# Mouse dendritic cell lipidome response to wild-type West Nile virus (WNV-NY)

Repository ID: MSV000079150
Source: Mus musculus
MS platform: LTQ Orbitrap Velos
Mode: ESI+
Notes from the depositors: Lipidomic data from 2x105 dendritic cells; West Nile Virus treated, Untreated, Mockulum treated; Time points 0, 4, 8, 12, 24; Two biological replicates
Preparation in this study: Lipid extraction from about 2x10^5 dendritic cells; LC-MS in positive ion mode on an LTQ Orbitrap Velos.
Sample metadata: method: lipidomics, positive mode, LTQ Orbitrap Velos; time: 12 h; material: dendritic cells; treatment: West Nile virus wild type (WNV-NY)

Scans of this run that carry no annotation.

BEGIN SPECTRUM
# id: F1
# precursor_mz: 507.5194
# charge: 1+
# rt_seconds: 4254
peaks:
415.4395=5
433.4276=21
435.5263=4
453.4425=100
454.0529=3
END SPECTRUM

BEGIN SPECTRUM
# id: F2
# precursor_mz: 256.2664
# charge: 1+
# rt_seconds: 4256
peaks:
88.1174=15
180.0706=31
196.2029=25
200.1886=19
210.1707=15
215.0557=23
220.1466=19
228.1656=62
238.1844=100
239.0789=58
END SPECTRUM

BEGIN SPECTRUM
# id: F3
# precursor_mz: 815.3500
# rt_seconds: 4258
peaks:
184.0015=100
184.9624=13
194.9438=8
796.7089=20
797.7489=15
END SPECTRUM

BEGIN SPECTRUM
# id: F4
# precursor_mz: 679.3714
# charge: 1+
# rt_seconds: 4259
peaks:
300.3357=9
337.3701=9
435.4294=6
585.6433=10
609.6782=9
623.3710=13
643.7123=6
660.7615=33
661.6906=100
662.5388=43
END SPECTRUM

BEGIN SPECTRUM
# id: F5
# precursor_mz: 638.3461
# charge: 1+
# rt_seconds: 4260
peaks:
337.0272=4
393.0905=9
394.0942=9
525.1851=9
526.1888=26
581.2482=13
582.2518=100
END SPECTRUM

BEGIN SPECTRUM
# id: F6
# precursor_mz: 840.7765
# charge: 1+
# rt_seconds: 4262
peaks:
184.0751=89
185.0786=5
451.4569=10
522.2670=7
523.2648=18
551.2972=4
763.5137=35
774.5518=3
775.5507=100
781.5222=4
END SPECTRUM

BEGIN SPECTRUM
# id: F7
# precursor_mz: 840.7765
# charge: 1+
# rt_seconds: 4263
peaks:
427.3404=7
451.5205=12
507.5115=4
763.5845=46
775.6146=5
777.6879=5
793.5907=100
805.7888=5
822.8802=7
823.7714=15
END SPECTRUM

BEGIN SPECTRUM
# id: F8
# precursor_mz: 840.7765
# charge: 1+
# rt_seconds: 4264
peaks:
427.2746=8
451.4377=11
763.5680=55
775.6641=9
792.8911=8
793.6317=100
805.7510=8
822.9327=9
823.7108=15
840.7793=10
END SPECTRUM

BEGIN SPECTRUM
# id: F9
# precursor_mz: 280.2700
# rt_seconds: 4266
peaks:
95.0866=6
109.1023=7
123.1182=5
128.1083=4
149.1341=4
165.1654=5
179.1813=4
245.2290=34
263.2397=56
280.2666=100
END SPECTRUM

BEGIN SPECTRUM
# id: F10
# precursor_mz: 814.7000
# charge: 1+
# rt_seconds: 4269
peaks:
184.0093=100
185.0009=15
629.6188=5
673.5649=4
779.6979=4
795.9850=5
796.7856=32
797.7120=7
END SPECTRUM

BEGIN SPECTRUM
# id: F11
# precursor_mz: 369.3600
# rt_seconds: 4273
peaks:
135.0584=50
147.0831=40
161.0992=63
203.1117=52
233.1893=45
243.1806=100
257.2239=49
259.1570=52
273.2300=53
287.2469=71
END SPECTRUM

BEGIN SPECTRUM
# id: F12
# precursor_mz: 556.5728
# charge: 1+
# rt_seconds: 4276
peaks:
416.9115=10
434.8098=9
448.4687=9
482.3322=12
493.5580=10
496.4563=11
500.3604=69
538.5016=63
539.4752=100
540.2662=13
END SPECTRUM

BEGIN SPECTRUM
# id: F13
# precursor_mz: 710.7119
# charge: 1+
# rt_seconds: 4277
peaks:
269.2004=28
297.3199=29
325.2495=23
423.4314=24
451.4345=62
465.5291=22
479.4718=66
507.5169=21
692.7274=100
693.6437=43
END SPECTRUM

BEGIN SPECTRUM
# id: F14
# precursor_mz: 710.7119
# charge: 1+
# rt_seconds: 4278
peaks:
269.1804=37
297.2048=44
325.2279=22
423.4031=23
437.4364=24
451.4658=67
479.4675=81
507.5395=36
692.6997=100
693.6204=45
END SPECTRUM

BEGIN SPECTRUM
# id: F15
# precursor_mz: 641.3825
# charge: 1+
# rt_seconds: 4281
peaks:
97.1010=45
171.0160=100
195.0378=59
240.9666=41
284.0705=33
346.7675=35
350.7172=34
414.0611=34
414.2228=39
468.8489=36
END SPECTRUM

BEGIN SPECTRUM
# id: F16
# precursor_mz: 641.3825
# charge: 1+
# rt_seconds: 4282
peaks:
195.0245=100
227.1670=10
389.3372=45
480.4162=34
536.6249=12
583.6932=11
585.4381=19
623.0369=53
623.7051=72
624.5590=45
END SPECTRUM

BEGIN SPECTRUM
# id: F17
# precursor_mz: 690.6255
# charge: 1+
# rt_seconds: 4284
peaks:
283.2327=8
284.1797=9
424.4847=11
425.5058=8
549.5549=9
630.6292=8
632.7253=7
660.6535=9
672.7077=100
673.6760=10
END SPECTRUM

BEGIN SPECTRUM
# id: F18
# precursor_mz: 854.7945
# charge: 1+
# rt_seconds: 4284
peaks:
115.0768=28
143.1080=17
157.1242=12
171.1391=14
184.0752=100
185.1560=17
213.1875=14
423.4250=16
451.4564=53
479.4866=22
END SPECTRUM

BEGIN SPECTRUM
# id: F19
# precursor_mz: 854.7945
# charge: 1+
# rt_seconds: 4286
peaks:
441.4034=65
451.4755=75
469.3698=31
479.4810=50
581.6201=45
721.8092=36
777.7740=44
819.8252=53
836.9034=53
837.8140=100
END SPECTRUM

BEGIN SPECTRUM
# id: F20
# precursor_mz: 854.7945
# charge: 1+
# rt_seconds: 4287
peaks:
441.4231=52
451.5313=85
479.4784=59
507.6127=44
581.3538=46
707.7461=41
777.6707=40
819.6987=66
837.0535=80
837.7740=100
END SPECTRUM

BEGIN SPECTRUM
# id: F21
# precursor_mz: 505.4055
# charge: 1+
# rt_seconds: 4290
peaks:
95.0867=51
97.1027=94
108.0458=100
109.1020=68
111.1182=50
121.1016=42
135.1175=33
186.8671=32
191.1789=34
279.7162=33
END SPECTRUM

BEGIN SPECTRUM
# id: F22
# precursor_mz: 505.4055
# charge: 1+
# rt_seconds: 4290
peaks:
195.1744=8
241.1727=8
253.0561=7
255.3121=10
267.1175=7
309.2692=8
433.4784=21
445.4520=7
487.4836=87
488.3177=100
END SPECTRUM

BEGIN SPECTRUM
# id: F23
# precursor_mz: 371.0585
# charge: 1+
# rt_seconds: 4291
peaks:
194.9676=24
259.2346=4
268.8381=3
294.9717=13
311.0067=9
328.9873=100
353.0301=19
355.0680=9
END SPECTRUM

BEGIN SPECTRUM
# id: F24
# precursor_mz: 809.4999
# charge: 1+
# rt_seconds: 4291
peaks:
184.0436=4
339.9784=14
417.3974=50
435.4018=100
750.5775=4
790.6417=4
791.8260=13
792.6198=13
END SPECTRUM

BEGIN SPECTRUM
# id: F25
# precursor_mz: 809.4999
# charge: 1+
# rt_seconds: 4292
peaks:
184.0765=3
340.0177=15
417.4449=54
435.4612=100
791.7555=11
792.4985=20
END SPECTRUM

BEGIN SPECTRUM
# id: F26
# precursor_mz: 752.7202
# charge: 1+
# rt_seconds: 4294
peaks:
297.2226=35
353.4004=26
367.2517=27
437.4847=28
465.4148=41
479.5451=31
493.4380=49
521.5212=30
734.6505=58
735.6594=100
END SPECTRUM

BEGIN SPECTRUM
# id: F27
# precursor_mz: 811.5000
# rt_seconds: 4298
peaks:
183.9917=64
340.0310=22
417.4124=55
419.4440=53
435.4580=100
436.4834=64
437.4491=95
751.6115=29
793.9109=58
794.5984=51
END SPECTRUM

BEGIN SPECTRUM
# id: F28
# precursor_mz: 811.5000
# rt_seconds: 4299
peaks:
183.9528=47
417.4652=47
418.4670=39
419.4447=42
435.4856=83
436.5007=57
437.4239=100
751.6456=23
793.8639=52
794.6705=45
END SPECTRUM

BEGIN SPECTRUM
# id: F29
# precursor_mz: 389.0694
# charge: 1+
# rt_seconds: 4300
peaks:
95.0867=100
109.1022=91
123.1181=63
135.1171=49
204.0249=47
295.7290=41
311.0889=76
312.0909=83
335.0789=40
338.1570=44
END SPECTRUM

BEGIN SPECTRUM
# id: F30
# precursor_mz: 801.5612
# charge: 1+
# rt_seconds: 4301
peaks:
184.0752=100
219.1764=28
END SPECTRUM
